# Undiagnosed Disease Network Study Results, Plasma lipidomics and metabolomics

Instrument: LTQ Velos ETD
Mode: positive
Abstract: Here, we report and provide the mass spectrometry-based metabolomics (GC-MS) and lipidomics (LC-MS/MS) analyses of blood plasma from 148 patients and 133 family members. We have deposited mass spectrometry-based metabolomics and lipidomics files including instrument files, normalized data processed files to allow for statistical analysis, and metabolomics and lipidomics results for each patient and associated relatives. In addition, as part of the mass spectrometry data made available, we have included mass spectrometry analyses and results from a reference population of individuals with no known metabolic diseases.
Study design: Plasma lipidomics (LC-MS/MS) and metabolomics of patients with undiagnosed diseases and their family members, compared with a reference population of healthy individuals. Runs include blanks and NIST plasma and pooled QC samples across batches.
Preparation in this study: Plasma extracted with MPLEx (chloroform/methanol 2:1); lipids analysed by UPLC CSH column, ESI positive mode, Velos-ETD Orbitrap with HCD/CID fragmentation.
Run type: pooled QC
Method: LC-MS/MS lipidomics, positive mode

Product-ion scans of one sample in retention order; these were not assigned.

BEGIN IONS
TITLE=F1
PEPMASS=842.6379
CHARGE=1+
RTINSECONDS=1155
146.982 336
184.074 999
188.856 68
198.885 64
323.801 67
563.834 69
637.517 201
659.503 841
783.498 109
809.445 82
END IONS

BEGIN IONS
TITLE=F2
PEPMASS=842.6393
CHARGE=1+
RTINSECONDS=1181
184.028 176
528.263 22
657.634 36
659.433 24
782.543 149
783.580 999
784.646 467
790.657 23
810.783 31
END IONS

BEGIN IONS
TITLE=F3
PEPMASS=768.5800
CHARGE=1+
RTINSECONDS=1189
184.062 999
185.059 217
186.057 63
526.362 37
527.390 74
528.373 31
709.562 95
END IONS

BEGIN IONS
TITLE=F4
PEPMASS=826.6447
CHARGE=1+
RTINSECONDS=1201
184.132 217
462.366 221
464.292 150
764.853 108
767.615 999
768.711 570
783.370 140
794.727 194
808.536 301
809.599 189
END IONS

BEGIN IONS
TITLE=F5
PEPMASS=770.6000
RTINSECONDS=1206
184.079 999
185.063 220
186.051 61
END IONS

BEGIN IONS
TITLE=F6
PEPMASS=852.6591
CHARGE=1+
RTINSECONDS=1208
283.276 109
490.484 242
735.559 507
792.501 337
793.675 999
794.734 552
822.506 98
832.772 90
834.887 191
835.818 125
END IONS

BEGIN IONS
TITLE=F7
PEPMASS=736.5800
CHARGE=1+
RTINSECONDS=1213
125.000 37
184.074 999
185.077 242
186.078 103
END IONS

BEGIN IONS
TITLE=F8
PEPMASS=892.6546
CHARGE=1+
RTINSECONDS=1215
490.381 49
760.731 27
761.690 122
832.743 26
833.752 96
834.726 999
874.816 42
END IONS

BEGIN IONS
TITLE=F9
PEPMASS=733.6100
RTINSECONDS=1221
125.000 28
184.074 999
185.077 266
186.078 102
END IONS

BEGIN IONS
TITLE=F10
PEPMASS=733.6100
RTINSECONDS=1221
184.075 999
185.077 300
186.066 130
609.645 20
715.732 187
END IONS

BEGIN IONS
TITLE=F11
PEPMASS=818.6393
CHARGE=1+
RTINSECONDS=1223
184.041 176
478.451 31
504.452 32
677.622 41
690.390 46
758.653 33
759.654 276
760.670 999
800.966 40
801.676 39
END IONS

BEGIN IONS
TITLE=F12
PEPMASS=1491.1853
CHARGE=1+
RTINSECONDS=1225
731.663 511
732.632 436
745.667 43
746.689 26
760.644 747
761.632 619
774.635 97
775.739 72
943.694 999
944.688 927
END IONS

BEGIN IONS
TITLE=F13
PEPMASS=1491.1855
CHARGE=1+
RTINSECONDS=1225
731.623 539
745.646 38
760.613 763
774.641 92
943.088 101
943.696 999
END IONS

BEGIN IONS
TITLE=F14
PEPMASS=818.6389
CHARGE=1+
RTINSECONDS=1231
184.006 140
504.235 33
633.529 74
677.388 76
759.554 102
760.653 999
788.878 20
801.693 44
END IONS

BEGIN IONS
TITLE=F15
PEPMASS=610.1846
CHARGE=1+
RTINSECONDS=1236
149.045 145
221.085 274
239.095 99
267.000 88
281.052 180
285.010 221
299.063 149
355.071 999
400.986 141
415.038 103
END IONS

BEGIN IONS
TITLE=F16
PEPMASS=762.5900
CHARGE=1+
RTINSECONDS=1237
184.059 999
185.040 240
186.072 104
END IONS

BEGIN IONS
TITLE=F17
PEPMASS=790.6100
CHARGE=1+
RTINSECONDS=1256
125.000 34
184.074 999
185.077 418
186.078 411
187.082 81
END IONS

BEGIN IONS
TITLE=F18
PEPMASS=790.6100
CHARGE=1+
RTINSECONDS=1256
184.052 999
185.074 424
186.049 357
187.079 73
END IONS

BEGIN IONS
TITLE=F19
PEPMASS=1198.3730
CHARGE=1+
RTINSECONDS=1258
502.330 999
503.334 284
506.361 679
507.365 220
603.536 333
604.540 141
824.549 304
825.553 168
1108.821 146
1109.823 125
END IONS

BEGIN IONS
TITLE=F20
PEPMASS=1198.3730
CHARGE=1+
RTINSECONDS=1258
502.335 90
506.375 83
663.712 111
800.638 45
805.899 999
806.640 284
897.447 69
1056.812 397
1057.839 42
1058.958 59
END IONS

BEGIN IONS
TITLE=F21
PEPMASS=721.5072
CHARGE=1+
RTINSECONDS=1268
184.033 999
185.156 220
186.199 109
283.315 82
469.509 75
575.596 197
596.681 105
597.617 306
661.433 72
685.785 85
END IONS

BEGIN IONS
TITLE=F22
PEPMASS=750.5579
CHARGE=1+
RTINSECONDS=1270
184.002 999
185.010 175
364.210 109
390.253 112
392.272 129
625.552 545
626.539 430
663.463 108
732.652 67
750.564 202
END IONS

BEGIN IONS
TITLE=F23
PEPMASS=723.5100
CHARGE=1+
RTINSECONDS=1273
184.030 208
186.030 140
593.445 158
598.618 211
599.549 591
625.565 907
663.566 717
664.531 999
705.366 558
706.633 388
END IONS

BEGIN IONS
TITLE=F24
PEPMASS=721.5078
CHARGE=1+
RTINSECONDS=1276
125.000 22
184.074 999
185.077 259
186.078 136
187.081 27
END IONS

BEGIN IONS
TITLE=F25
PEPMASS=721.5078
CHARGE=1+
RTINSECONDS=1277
184.061 999
185.151 260
186.110 122
283.245 71
479.451 47
480.371 40
591.439 27
597.621 44
663.665 31
703.629 81
END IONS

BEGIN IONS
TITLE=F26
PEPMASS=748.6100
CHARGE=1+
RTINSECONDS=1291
184.054 999
185.048 205
186.039 53
END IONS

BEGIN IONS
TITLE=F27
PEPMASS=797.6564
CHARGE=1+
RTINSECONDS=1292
184.111 999
185.083 62
186.047 30
737.546 79
738.610 53
779.727 138
END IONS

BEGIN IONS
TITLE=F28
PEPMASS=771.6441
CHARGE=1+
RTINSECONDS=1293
184.100 999
185.171 23
710.772 28
711.667 192
712.639 58
753.776 124
END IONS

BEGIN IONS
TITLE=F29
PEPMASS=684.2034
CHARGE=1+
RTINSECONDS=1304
149.045 359
221.085 459
225.044 329
281.052 175
285.010 226
341.019 999
355.071 630
359.029 903
400.986 160
429.090 320
END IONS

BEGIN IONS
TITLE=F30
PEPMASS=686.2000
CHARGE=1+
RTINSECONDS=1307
149.045 734
221.085 685
341.019 943
342.019 573
343.016 999
355.071 585
357.069 657
359.029 848
360.030 522
361.027 953
END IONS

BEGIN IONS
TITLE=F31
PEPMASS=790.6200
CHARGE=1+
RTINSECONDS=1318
184.082 999
185.036 156
186.041 23
747.546 93
END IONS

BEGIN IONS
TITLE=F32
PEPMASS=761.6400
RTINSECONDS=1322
184.070 999
185.068 277
186.038 109
742.686 24
743.701 185
END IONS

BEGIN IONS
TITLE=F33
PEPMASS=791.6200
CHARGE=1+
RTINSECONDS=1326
125.000 35
184.074 999
185.077 282
186.078 170
END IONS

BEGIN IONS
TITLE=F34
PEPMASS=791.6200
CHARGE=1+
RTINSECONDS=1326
184.064 999
185.049 259
186.070 124
762.190 43
END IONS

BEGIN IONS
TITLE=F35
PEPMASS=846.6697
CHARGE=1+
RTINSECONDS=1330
184.113 44
661.689 133
663.560 46
787.649 581
788.725 999
811.808 20
816.718 49
829.843 21
833.866 24
837.573 70
END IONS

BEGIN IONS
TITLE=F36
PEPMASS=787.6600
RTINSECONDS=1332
184.037 999
185.063 211
186.181 65
769.706 168
END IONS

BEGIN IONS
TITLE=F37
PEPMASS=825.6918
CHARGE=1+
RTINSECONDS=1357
184.090 999
185.050 84
642.642 28
765.743 132
766.691 226
795.583 39
796.441 115
807.757 92
END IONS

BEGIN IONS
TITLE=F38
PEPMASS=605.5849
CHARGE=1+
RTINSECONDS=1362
299.246 535
300.180 33
346.318 452
569.633 37
570.565 581
586.673 35
588.464 999
END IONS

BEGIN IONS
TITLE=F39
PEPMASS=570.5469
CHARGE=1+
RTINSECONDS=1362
135.140 95
225.237 512
254.310 238
272.311 999
299.253 530
328.350 213
496.600 83
553.438 103
END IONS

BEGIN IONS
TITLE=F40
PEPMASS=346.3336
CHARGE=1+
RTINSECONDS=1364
81.063 14
97.075 17
121.087 33
135.086 37
158.141 14
254.288 103
271.317 18
272.329 200
328.295 12
346.337 999
END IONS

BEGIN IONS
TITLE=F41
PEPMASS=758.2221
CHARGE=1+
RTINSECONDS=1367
149.045 656
184.074 489
221.085 496
225.044 317
281.052 999
299.063 828
341.019 691
355.071 493
359.030 586
415.038 613
END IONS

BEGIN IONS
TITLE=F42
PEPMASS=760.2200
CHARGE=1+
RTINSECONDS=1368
149.045 375
184.074 999
221.085 229
281.051 375
283.049 168
299.062 296
341.019 204
343.016 175
359.029 191
417.036 203
END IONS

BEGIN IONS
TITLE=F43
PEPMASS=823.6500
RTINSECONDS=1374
146.982 95
184.074 498
185.077 61
618.603 25
638.585 101
639.590 278
640.593 999
763.583 163
764.584 959
823.656 212
END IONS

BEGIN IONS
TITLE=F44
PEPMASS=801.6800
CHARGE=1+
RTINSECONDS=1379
184.039 999
185.013 135
186.044 25
782.698 125
783.724 77
END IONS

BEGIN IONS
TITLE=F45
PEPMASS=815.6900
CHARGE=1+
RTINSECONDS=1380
184.011 999
185.023 270
186.033 85
690.653 39
691.582 81
785.422 20
796.711 39
797.709 309
END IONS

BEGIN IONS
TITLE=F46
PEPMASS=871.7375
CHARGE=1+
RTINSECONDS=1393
687.579 120
688.544 677
689.529 92
811.726 207
812.606 999
813.683 690
842.745 127
852.148 77
853.697 402
854.740 140
END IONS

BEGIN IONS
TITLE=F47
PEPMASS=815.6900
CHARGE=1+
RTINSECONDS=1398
184.068 999
185.072 273
186.089 96
797.786 280
806.529 32
END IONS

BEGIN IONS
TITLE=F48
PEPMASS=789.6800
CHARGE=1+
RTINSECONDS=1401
184.101 999
185.062 226
186.096 50
770.751 110
771.761 131
END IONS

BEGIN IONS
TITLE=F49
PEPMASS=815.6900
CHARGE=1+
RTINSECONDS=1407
184.084 999
185.052 250
186.072 81
797.750 311
END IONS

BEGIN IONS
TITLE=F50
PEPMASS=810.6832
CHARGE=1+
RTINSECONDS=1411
125.000 40
146.982 142
184.074 999
185.077 65
283.263 32
626.585 69
627.590 384
628.596 381
751.582 159
752.591 243
END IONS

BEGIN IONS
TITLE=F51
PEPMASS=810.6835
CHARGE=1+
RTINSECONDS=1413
125.000 30
146.982 167
184.074 999
264.269 41
278.285 29
283.264 48
626.585 564
627.590 779
750.580 179
751.583 265
END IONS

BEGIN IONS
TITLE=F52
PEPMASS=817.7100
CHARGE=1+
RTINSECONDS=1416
184.055 999
185.027 259
186.013 90
774.636 33
788.645 21
799.720 162
END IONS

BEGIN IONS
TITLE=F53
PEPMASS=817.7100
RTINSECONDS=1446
184.086 999
185.063 284
186.043 103
671.753 106
693.650 186
798.903 27
799.786 313
817.711 452
END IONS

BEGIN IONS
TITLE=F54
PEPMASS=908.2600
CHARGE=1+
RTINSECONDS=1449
149.045 669
221.085 855
225.044 510
281.052 538
299.062 431
341.019 720
355.071 999
356.072 468
357.069 560
359.029 649
END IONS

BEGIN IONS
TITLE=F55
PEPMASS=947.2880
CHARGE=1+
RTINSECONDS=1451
123.911 37
125.000 52
158.148 36
184.074 999
401.802 45
475.154 40
649.325 71
654.614 65
708.385 96
849.299 41
END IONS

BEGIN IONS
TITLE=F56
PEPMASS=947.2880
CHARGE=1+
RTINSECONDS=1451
708.401 35
815.755 999
837.823 38
886.578 25
887.679 35
888.771 22
911.588 23
928.805 59
929.782 67
END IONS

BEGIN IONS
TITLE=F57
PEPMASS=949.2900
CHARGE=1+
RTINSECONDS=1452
657.224 168
816.985 332
817.836 999
837.838 315
888.736 124
889.786 111
890.878 111
913.896 110
930.857 158
931.814 301
END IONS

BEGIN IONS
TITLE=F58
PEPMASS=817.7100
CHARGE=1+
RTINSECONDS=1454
184.046 999
185.033 268
186.067 92
799.758 287
END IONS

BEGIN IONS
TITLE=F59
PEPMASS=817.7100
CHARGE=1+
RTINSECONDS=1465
184.029 999
185.042 244
186.016 94
757.615 25
799.681 302
END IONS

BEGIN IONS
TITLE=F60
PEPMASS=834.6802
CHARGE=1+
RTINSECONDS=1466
654.620 11
834.683 999
END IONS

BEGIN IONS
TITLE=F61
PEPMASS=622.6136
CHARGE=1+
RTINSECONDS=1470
604.618 999
605.338 59
END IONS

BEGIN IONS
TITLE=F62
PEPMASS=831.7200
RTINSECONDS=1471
184.027 999
185.040 255
186.053 88
771.691 35
813.119 44
813.863 318
END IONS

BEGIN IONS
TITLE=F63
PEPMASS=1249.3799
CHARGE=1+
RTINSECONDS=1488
163.061 45
207.068 50
223.064 104
225.044 46
233.007 36
237.080 999
238.080 224
239.076 99
311.102 50
568.773 37
END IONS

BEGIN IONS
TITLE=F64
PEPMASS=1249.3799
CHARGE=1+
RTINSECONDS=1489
223.064 130
237.080 999
238.080 210
272.282 48
311.102 51
421.371 48
790.884 48
799.060 50
887.263 52
1041.695 56
END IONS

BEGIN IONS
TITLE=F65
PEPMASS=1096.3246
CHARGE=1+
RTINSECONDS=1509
727.669 321
837.730 356
1010.325 291
1035.415 270
1039.962 303
1040.989 323
1054.424 271
1074.960 454
1080.248 999
1081.009 635
END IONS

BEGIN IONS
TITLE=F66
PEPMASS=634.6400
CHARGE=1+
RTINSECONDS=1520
252.270 107
253.273 125
264.269 750
265.273 999
266.275 279
282.280 175
283.283 228
284.286 66
368.390 72
616.639 145
END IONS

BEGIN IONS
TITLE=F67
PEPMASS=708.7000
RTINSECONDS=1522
311.360 100
632.672 361
648.584 148
650.623 633
662.687 88
663.563 251
673.475 156
690.051 149
690.722 999
691.662 372
END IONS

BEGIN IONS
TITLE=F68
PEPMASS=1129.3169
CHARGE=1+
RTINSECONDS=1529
149.045 818
221.085 999
225.044 686
239.095 363
281.051 861
285.010 447
299.062 676
341.018 717
355.070 913
359.029 562
END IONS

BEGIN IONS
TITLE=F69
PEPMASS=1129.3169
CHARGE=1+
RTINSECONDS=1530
149.045 763
221.085 999
225.043 660
281.052 802
285.010 444
299.062 652
341.018 790
355.071 901
356.071 370
359.029 643
END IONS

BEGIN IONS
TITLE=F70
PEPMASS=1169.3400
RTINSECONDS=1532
815.768 154
835.878 179
1084.807 137
1107.269 137
1109.251 287
1110.108 146
1133.170 378
1151.149 999
1152.045 261
1161.448 135
END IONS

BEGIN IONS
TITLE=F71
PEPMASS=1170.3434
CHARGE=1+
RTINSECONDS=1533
387.289 238
437.201 206
802.494 257
973.869 274
1026.860 186
1053.039 189
1112.534 999
1114.716 195
1154.104 207
1155.041 267
END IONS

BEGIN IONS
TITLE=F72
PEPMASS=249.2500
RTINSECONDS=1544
118.103 244
132.111 999
189.096 43
191.156 22
203.252 27
231.126 135
END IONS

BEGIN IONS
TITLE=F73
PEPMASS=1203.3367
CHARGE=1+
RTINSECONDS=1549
149.045 799
221.085 999
225.043 789
239.095 332
281.052 930
285.010 490
299.062 754
341.019 744
355.070 696
359.029 667
END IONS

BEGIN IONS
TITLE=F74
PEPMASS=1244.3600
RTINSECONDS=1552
719.685 438
870.740 479
882.009 381
933.533 377
936.367 600
1109.172 385
1184.368 718
1208.348 522
1226.232 999
1227.411 894
END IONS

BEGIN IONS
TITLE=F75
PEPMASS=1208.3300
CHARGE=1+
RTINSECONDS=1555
139.824 431
205.785 474
319.752 419
566.087 417
567.580 376
568.795 484
596.407 457
678.272 417
1105.356 388
1193.276 999
END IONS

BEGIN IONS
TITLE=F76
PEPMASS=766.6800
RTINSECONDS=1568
467.486 562
468.469 999
469.443 708
493.451 270
520.479 346
521.473 421
548.520 273
549.495 349
577.542 310
749.665 293
END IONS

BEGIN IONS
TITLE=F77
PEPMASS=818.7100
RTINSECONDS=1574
519.510 117
520.490 226
521.481 221
522.478 40
523.496 41
600.577 161
601.548 238
783.767 72
801.029 121
801.761 999
END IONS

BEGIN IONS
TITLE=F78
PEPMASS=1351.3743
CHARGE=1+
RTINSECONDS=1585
149.045 797
221.085 998
225.043 931
239.095 339
281.052 999
285.010 497
299.062 759
341.019 675
355.071 754
359.029 637
END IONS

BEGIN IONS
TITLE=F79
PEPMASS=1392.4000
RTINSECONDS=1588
897.861 412
1036.187 367
1095.776 334
1135.306 244
1150.412 395
1327.118 498
1332.400 828
1345.132 656
1374.315 999
1375.414 701
END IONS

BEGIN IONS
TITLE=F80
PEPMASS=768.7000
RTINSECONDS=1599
468.438 780
469.433 688
494.471 385
495.486 401
522.524 389
523.495 500
551.525 455
579.562 340
750.807 999
751.798 327
END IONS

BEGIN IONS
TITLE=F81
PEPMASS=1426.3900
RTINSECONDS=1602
341.007 375
355.029 689
356.078 288
357.061 160
429.056 999
430.050 292
431.071 260
503.062 462
504.093 234
505.214 191
END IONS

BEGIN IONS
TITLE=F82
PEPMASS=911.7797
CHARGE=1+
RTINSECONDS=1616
588.513 240
589.534 221
590.631 126
603.544 214
612.551 123
613.540 139
851.771 202
892.995 185
893.807 999
894.779 687
END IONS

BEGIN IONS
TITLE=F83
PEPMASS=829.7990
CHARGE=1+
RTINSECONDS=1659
95.086 64
109.101 47
123.117 31
135.117 23
225.222 106
265.883 22
272.297 74
523.473 452
570.548 999
END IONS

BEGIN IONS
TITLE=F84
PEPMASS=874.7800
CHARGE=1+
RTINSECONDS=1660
552.619 23
553.646 21
575.618 999
576.403 231
577.417 61
601.732 81
603.569 594
604.458 130
857.812 262
858.741 79
END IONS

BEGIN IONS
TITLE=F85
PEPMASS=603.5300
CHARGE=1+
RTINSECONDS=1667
263.290 260
264.304 242
265.279 999
266.296 257
319.302 473
320.311 524
321.291 336
339.352 331
528.536 340
546.532 374
END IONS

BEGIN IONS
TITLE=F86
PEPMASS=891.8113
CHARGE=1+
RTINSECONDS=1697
591.567 510
592.591 999
594.572 24
603.599 258
604.599 476
607.674 29
609.640 45
856.911 26
873.713 52
874.990 203
END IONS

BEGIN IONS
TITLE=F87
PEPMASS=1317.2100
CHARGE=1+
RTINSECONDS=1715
561.610 112
596.365 120
1051.508 114
1089.294 147
1156.912 110
1240.235 119
1243.811 156
1275.589 112
1299.248 999
1299.952 346
END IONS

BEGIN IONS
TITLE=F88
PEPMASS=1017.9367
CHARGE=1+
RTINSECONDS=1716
287.287 24
369.376 999
369.979 25
493.490 95
565.611 79
647.695 281
649.683 624
661.688 33
729.821 40
737.766 31
END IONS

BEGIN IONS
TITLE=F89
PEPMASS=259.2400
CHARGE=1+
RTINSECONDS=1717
119.020 172
133.061 408
147.083 713
161.153 339
163.129 270
175.124 348
177.155 225
189.160 402
203.146 999
217.127 194
END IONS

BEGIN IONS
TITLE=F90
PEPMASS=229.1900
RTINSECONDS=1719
119.070 432
121.061 261
133.072 545
135.086 503
145.100 255
147.085 880
159.098 626
173.119 999
187.160 526
201.149 638
END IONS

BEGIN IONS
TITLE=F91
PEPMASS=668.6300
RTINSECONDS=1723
120.028 35
144.826 36
283.264 913
311.295 999
402.199 35
430.333 36
565.391 38
627.138 35
650.646 118
668.621 866
END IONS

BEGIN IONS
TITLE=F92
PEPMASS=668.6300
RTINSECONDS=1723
283.293 840
311.318 999
312.234 90
369.431 235
370.367 539
371.428 448
610.269 63
650.695 532
651.690 180
660.033 107
END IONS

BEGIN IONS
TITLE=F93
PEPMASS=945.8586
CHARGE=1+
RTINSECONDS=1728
645.751 324
646.592 237
647.622 221
648.661 146
884.889 166
885.882 392
886.962 136
927.904 295
929.007 359
945.850 999
END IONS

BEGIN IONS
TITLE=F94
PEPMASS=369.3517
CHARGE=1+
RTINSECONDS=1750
135.147 466
147.150 441
161.166 628
189.218 519
203.204 575
233.252 597
243.234 999
257.271 613
259.252 590
287.252 583
END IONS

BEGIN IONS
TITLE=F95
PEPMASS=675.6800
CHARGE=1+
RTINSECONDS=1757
305.268 870
306.267 999
307.255 344
369.323 32
370.425 43
371.450 39
657.486 35
658.527 56
END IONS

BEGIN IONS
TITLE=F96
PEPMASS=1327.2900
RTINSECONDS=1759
555.388 621
632.057 363
675.788 359
829.016 380
971.475 600
1099.138 451
1196.063 863
1246.925 478
1279.212 999
1297.069 498
END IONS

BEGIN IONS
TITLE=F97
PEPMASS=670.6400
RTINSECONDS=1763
283.355 205
284.357 186
303.281 283
311.340 244
370.444 207
371.365 184
634.823 164
635.598 167
652.632 999
653.486 442
END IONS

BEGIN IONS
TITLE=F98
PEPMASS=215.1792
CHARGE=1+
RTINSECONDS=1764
97.128 26
131.095 151
133.106 929
135.140 167
145.062 491
159.180 999
169.221 45
173.145 514
187.170 768
197.209 57
END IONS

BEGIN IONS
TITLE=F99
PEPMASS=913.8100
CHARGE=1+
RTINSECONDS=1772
599.592 66
600.616 151
606.658 90
608.763 45
627.799 623
628.700 999
629.645 290
630.615 527
655.641 69
656.668 188
END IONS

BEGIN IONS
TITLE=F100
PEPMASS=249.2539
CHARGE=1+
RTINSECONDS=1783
118.132 285
132.116 999
189.130 25
203.212 22
207.051 24
231.118 113
END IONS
